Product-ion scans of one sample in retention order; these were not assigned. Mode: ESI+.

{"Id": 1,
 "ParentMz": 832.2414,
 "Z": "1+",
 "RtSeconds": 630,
 "mz_array": [418.9952, 415.0375, 359.0278, 355.0691, 344.9752, 299.0611, 285.0096, 283.0301, 281.0512, 268.9779, 239.0943, 225.0425, 221.0842, 167.0552, 149.0447, 114.0735, 91.0578, 73.0474],
 "intensity_array": [9, 9, 14, 75, 12, 59, 36, 16, 12, 14, 33, 29, 11, 35, 19, 32, 100, 44]}

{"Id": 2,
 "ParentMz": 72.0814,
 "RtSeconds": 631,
 "mz_array": [72.0813, 70.0657, 57.0580, 56.0501, 55.0549, 55.0186, 54.0347, 53.0394],
 "intensity_array": [100, 1, 10, 2, 27, 4, 1, 1]}

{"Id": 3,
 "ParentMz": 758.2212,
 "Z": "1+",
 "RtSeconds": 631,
 "mz_array": [503.1068, 429.0883, 415.0362, 359.0277, 355.0691, 344.9755, 299.0611, 285.0094, 283.0302, 281.0504, 266.9987, 239.0947, 225.0426, 167.0553, 149.0447, 114.0735, 91.0578, 73.0473],
 "intensity_array": [14, 23, 17, 31, 18, 19, 100, 12, 18, 16, 15, 23, 34, 43, 28, 30, 92, 49]}

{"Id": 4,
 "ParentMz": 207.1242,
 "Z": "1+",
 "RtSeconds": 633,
 "mz_array": [207.1226, 166.0975, 165.1134, 165.0772, 164.1181, 161.0818, 148.0864, 137.0821, 124.0870, 122.0716, 115.9644, 112.0873, 111.0918, 97.0763, 95.0607, 83.0608, 81.0452, 73.0654],
 "intensity_array": [57, 34, 100, 10, 17, 12, 71, 33, 54, 9, 25, 12, 10, 10, 29, 55, 10, 44]}

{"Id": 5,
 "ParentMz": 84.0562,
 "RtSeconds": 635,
 "mz_array": [84.0563, 67.0548, 67.0297, 57.0535, 56.0502],
 "intensity_array": [85, 5, 5, 100, 61]}

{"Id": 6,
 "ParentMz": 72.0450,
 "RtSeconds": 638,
 "mz_array": [72.0450, 70.0657, 57.0580, 56.0502, 55.0550, 55.0186, 53.0393],
 "intensity_array": [33, 4, 40, 7, 100, 15, 4]}

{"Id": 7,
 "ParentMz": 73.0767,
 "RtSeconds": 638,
 "mz_array": [73.0766, 58.0613, 56.0502],
 "intensity_array": [100, 2, 66]}

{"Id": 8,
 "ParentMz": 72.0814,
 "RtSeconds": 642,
 "mz_array": [72.0813, 70.0657, 57.0580, 56.0502, 55.0550, 55.0186, 53.0394],
 "intensity_array": [100, 1, 11, 2, 27, 4, 1]}

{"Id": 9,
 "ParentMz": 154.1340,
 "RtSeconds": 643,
 "mz_array": [154.1327, 137.1074, 136.0868, 113.1074, 113.0907, 113.0714, 112.0873, 111.0918, 97.0763, 96.0812, 95.0608, 72.0813, 72.0449, 71.0609, 70.0657, 68.0500, 58.0658, 56.0502],
 "intensity_array": [54, 31, 24, 24, 18, 20, 100, 83, 25, 22, 46, 25, 45, 19, 35, 18, 21, 22]}

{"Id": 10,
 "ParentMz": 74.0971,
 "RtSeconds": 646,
 "mz_array": [74.0969, 57.0705, 57.0342, 56.0502],
 "intensity_array": [100, 2, 2, 38]}

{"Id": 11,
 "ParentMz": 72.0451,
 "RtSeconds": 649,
 "mz_array": [72.0450, 70.0657, 57.0580, 56.0502, 55.0549, 55.0186],
 "intensity_array": [34, 4, 40, 7, 100, 16]}

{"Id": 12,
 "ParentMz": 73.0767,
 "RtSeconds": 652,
 "mz_array": [73.0766, 56.0502],
 "intensity_array": [100, 69]}

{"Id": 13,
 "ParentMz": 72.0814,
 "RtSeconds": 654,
 "mz_array": [72.0813, 70.0657, 57.0580, 56.0502, 55.0550, 55.0186, 54.0346, 53.0393],
 "intensity_array": [100, 1, 12, 2, 29, 5, 1, 1]}

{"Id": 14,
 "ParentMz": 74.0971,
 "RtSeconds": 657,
 "mz_array": [74.0969, 57.0705, 57.0342, 56.0502],
 "intensity_array": [100, 2, 2, 31]}

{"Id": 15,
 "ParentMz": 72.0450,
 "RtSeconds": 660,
 "mz_array": [72.0450, 70.0657, 57.0580, 56.0502, 55.0550, 55.0186, 54.0346, 53.0393],
 "intensity_array": [44, 5, 40, 8, 100, 21, 3, 4]}

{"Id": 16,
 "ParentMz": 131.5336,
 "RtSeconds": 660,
 "mz_array": [105.0448, 86.0969, 69.0705],
 "intensity_array": [7, 100, 7]}

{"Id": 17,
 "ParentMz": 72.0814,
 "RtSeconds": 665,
 "mz_array": [72.0813, 70.0658, 57.0580, 56.0502, 55.0549, 55.0186, 54.0346, 53.0393],
 "intensity_array": [100, 1, 12, 2, 29, 7, 1, 1]}

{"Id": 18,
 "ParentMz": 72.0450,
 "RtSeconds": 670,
 "mz_array": [72.0449, 70.0657, 57.0580, 56.0502, 55.0549, 55.0186, 54.0345, 53.0392],
 "intensity_array": [38, 5, 39, 8, 100, 25, 4, 4]}

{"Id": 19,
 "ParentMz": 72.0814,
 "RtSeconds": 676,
 "mz_array": [72.0813, 70.0656, 57.0580, 56.0502, 55.0549, 55.0186, 53.0394],
 "intensity_array": [100, 1, 12, 2, 26, 5, 1]}

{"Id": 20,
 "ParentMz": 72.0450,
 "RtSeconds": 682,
 "mz_array": [72.0449, 70.0657, 57.0580, 56.0502, 55.0549, 55.0186, 53.0392],
 "intensity_array": [37, 4, 40, 9, 100, 21, 4]}

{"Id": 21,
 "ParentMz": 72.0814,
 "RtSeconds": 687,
 "mz_array": [72.0813, 70.0657, 57.0580, 56.0502, 55.0549, 55.0185, 53.0393],
 "intensity_array": [100, 1, 13, 2, 29, 6, 1]}

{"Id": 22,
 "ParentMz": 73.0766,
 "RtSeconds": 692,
 "mz_array": [73.0765, 56.0502],
 "intensity_array": [100, 78]}

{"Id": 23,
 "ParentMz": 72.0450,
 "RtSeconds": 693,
 "mz_array": [72.0449, 70.0657, 57.0580, 56.0502, 55.0549, 55.0186, 54.0346, 53.0393],
 "intensity_array": [36, 4, 41, 7, 100, 23, 3, 4]}

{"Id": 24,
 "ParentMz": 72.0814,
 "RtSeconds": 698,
 "mz_array": [72.0813, 70.0657, 57.0580, 56.0502, 55.0549, 55.0185, 53.0394],
 "intensity_array": [100, 2, 12, 2, 28, 6, 1]}

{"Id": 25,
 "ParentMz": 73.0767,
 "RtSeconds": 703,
 "mz_array": [73.0766, 58.0614, 56.0502],
 "intensity_array": [100, 3, 89]}

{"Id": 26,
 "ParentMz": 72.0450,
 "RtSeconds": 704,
 "mz_array": [72.0450, 70.0658, 57.0580, 56.0502, 55.0550, 55.0186, 53.0392],
 "intensity_array": [38, 4, 41, 7, 100, 24, 3]}

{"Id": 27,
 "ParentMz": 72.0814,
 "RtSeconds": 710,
 "mz_array": [72.0813, 70.0657, 57.0580, 56.0501, 55.0550, 55.0186, 53.0393],
 "intensity_array": [100, 2, 11, 2, 28, 7, 1]}

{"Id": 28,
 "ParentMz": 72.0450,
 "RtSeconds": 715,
 "mz_array": [72.0449, 70.0657, 57.0580, 56.0502, 55.0550, 55.0186, 53.0393],
 "intensity_array": [30, 5, 40, 7, 100, 16, 4]}

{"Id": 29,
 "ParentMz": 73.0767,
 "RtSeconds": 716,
 "mz_array": [73.0766, 56.0502],
 "intensity_array": [100, 79]}

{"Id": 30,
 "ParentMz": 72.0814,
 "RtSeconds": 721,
 "mz_array": [72.0813, 70.0657, 57.0580, 56.0502, 55.0550, 55.0186, 54.0344, 53.0394],
 "intensity_array": [100, 1, 11, 2, 29, 4, 1, 1]}

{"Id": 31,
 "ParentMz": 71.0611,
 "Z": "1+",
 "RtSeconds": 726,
 "mz_array": [71.0610, 54.0346],
 "intensity_array": [100, 60]}

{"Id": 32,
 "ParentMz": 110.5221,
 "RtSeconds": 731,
 "mz_array": [99.0139, 97.0099, 96.0096, 90.9481, 88.0046, 87.0045, 77.9992, 72.9376],
 "intensity_array": [3, 10, 10, 3, 18, 100, 15, 8]}

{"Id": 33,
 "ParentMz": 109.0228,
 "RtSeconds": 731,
 "mz_array": [109.0227, 98.0137, 95.0121, 88.9529, 86.0068, 77.0016, 74.9982, 71.9408, 70.9424],
 "intensity_array": [5, 12, 12, 4, 100, 14, 5, 4, 5]}

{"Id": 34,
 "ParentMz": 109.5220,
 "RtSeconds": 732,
 "mz_array": [96.0096, 87.0045, 86.0068, 77.9993, 72.9376],
 "intensity_array": [13, 100, 4, 13, 3]}

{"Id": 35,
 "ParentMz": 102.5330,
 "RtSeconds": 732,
 "mz_array": [88.0235, 79.0185, 70.0132, 56.9655],
 "intensity_array": [16, 40, 10, 100]}

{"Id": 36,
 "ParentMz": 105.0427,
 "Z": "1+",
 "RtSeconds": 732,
 "mz_array": [105.0448, 93.0242, 90.0200, 81.0149, 78.8717, 76.8729, 63.9294, 60.9584],
 "intensity_array": [5, 6, 5, 23, 3, 4, 6, 100]}

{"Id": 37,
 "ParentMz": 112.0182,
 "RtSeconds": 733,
 "mz_array": [112.0182, 107.0127, 98.0076, 97.0101, 89.0024, 88.0046, 70.9422],
 "intensity_array": [3, 6, 58, 4, 100, 6, 6]}

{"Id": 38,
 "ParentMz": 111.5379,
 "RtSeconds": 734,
 "mz_array": [100.0122, 98.0076, 97.0099, 89.0023, 88.0046, 79.9970, 79.0183, 78.9993, 77.0133, 70.9424, 60.0451, 57.9355, 56.9655],
 "intensity_array": [8, 34, 44, 74, 100, 4, 4, 5, 9, 6, 6, 4, 14]}

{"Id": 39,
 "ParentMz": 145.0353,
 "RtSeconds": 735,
 "mz_array": [145.0351, 122.0193, 121.9663, 103.9559, 97.0080, 62.9297],
 "intensity_array": [5, 29, 100, 15, 3, 43]}

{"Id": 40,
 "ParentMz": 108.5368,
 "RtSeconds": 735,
 "mz_array": [95.0120, 86.0068, 77.0016, 70.9423],
 "intensity_array": [11, 100, 12, 5]}

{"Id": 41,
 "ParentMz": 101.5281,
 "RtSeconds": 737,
 "mz_array": [88.0235, 79.0183, 70.0131, 56.9655],
 "intensity_array": [7, 48, 25, 100]}

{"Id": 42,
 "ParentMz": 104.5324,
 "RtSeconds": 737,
 "mz_array": [97.0080, 90.0200, 81.0148, 72.0095, 60.9584],
 "intensity_array": [3, 18, 36, 10, 100]}

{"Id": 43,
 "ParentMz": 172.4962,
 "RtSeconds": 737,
 "mz_array": [150.0141, 149.9403, 148.9770, 145.0352, 132.0036, 131.9298, 130.9665, 125.9610, 122.0193, 107.9507, 104.0088, 99.0036, 97.0080, 90.9036, 89.9402, 88.9530, 80.9931],
 "intensity_array": [89, 16, 11, 15, 37, 11, 10, 3, 100, 5, 6, 32, 5, 16, 4, 9, 5]}

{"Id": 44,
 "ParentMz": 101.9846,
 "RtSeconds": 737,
 "mz_array": [88.0236, 79.0184, 70.0132, 56.9655],
 "intensity_array": [24, 50, 15, 100]}

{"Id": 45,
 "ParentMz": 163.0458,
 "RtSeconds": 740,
 "mz_array": [163.0457, 140.0298, 139.9820, 138.0341, 122.0193, 116.9663, 84.9602, 80.9456],
 "intensity_array": [58, 100, 10, 7, 8, 6, 8, 3]}

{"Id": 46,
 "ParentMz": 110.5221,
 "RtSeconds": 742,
 "mz_array": [99.0139, 97.0098, 96.0097, 90.9481, 88.0235, 88.0046, 87.0045, 77.9992, 72.9376, 56.9655],
 "intensity_array": [3, 12, 11, 3, 4, 24, 100, 14, 7, 5]}

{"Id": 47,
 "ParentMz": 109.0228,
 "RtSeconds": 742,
 "mz_array": [109.0226, 98.0138, 95.0120, 88.9527, 86.0068, 77.0015, 74.9982, 71.9408, 70.9421, 56.9655],
 "intensity_array": [3, 11, 11, 3, 100, 12, 7, 4, 5, 6]}

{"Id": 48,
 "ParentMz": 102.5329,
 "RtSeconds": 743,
 "mz_array": [88.0235, 79.0183, 70.0130, 56.9655],
 "intensity_array": [15, 37, 12, 100]}

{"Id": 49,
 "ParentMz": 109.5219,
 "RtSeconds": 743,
 "mz_array": [96.0096, 87.0044, 86.0069, 77.9992, 72.9375],
 "intensity_array": [11, 100, 4, 12, 4]}

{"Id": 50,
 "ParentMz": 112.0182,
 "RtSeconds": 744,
 "mz_array": [98.0075, 97.0099, 89.0023, 88.0047, 86.0186, 77.0133, 71.0729, 70.9423, 68.0081, 61.0403, 56.9654],
 "intensity_array": [53, 3, 100, 7, 6, 16, 5, 12, 13, 3, 11]}

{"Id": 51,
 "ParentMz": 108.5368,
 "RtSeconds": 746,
 "mz_array": [95.0120, 86.0068, 85.0072, 77.0016, 70.9424, 67.0548, 56.9655],
 "intensity_array": [10, 100, 3, 13, 4, 8, 6]}

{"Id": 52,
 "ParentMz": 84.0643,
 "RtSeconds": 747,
 "mz_array": [67.0549, 56.0502, 55.0550],
 "intensity_array": [4, 100, 4]}

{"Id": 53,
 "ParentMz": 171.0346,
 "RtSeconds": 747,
 "mz_array": [148.0183, 147.9896, 130.0079, 129.9793, 124.9738, 120.0237, 106.9634, 97.0079, 89.0713, 88.9530, 78.9975, 72.0449, 60.9584],
 "intensity_array": [12, 7, 12, 5, 6, 8, 18, 19, 5, 100, 5, 6, 3]}

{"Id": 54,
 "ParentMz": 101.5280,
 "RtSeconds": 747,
 "mz_array": [88.0236, 79.0183, 70.0131, 56.9655],
 "intensity_array": [12, 52, 21, 100]}

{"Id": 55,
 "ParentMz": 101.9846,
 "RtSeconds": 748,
 "mz_array": [88.0236, 79.0184, 70.0131, 56.9655],
 "intensity_array": [26, 52, 12, 100]}

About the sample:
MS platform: Q Exactive Plus
Preparation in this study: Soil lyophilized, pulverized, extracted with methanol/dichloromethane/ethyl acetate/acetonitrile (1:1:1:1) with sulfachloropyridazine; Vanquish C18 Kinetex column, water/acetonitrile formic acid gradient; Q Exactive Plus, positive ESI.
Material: backyard soil
Method: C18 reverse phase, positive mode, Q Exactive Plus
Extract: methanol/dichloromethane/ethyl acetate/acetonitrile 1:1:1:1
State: NC
Setting: city: Wilmington
Study: Universtiy of Oklahoma USA soils 2019
Keywords: soil, citizen science
